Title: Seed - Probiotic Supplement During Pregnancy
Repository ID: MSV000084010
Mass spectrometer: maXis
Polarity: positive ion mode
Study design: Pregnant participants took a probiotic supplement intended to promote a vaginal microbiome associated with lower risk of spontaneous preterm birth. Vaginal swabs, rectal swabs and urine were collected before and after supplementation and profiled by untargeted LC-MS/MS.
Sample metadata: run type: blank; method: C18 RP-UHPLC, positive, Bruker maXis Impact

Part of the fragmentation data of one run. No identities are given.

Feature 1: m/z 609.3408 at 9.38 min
M/Z	Abund
355.070	24
371.098	26
607.327	331
609.341	999

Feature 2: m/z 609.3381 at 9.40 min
M/Z	Abund
607.251	37
607.324	468
609.339	999

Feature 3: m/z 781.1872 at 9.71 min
M/Z	Abund
184.072	64
223.062	43
281.050	38
300.060	28
343.020	31
355.071	118
356.072	84
357.068	79
360.032	38
371.102	29
373.102	28
430.086	26
431.082	29
781.187	999

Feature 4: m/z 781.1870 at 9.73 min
M/Z	Abund
223.064	77
281.052	38
282.052	31
299.064	39
300.063	33
341.017	36
343.015	36
355.068	98
356.072	102
357.066	100
358.073	34
361.025	31
431.087	33
781.187	999

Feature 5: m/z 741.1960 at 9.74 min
M/Z	Abund
147.066	484
149.045	419
221.084	210
225.044	184
281.051	999
282.052	241
299.062	722
300.063	231
341.019	474
342.015	151
355.067	266
359.029	491
415.039	312
429.090	157

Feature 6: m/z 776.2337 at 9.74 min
M/Z	Abund
73.048	117
223.065	308
225.041	111
281.051	264
285.009	122
299.060	218
341.017	266
355.069	999
356.071	358
357.063	183
359.027	207
371.102	252
372.099	137
429.090	269

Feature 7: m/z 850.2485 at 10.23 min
M/Z	Abund
223.063	161
267.000	117
281.051	205
285.010	107
299.062	196
341.019	223
355.070	999
356.072	347
357.068	279
359.029	211
371.100	367
372.103	114
429.088	297
445.121	128

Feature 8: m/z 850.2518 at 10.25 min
M/Z	Abund
223.064	258
267.000	188
281.054	215
285.009	136
299.061	211
341.019	248
355.070	999
356.070	503
357.069	227
359.028	234
371.099	366
415.038	87
429.087	304
430.091	144

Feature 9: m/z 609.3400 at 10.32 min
M/Z	Abund
115.966	38
607.325	416
609.339	999

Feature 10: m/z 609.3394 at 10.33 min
M/Z	Abund
223.062	51
285.012	51
355.067	70
356.065	55
607.325	433
609.339	999

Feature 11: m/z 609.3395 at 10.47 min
M/Z	Abund
117.961	61
299.062	58
355.072	128
356.072	58
607.327	700
609.338	999

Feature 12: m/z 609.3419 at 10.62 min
M/Z	Abund
117.959	73
266.996	30
341.021	27
355.068	33
415.247	27
607.324	319
609.340	999

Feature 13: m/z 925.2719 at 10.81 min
M/Z	Abund
223.064	231
281.052	249
285.007	102
299.062	175
341.017	199
355.070	999
356.070	309
357.067	170
359.030	196
371.103	429
429.088	342
430.091	156
431.086	102
445.118	114

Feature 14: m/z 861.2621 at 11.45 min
M/Z	Abund
132.988	54
467.310	56
861.263	999

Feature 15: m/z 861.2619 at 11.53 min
M/Z	Abund
198.864	51
216.922	63
861.260	999
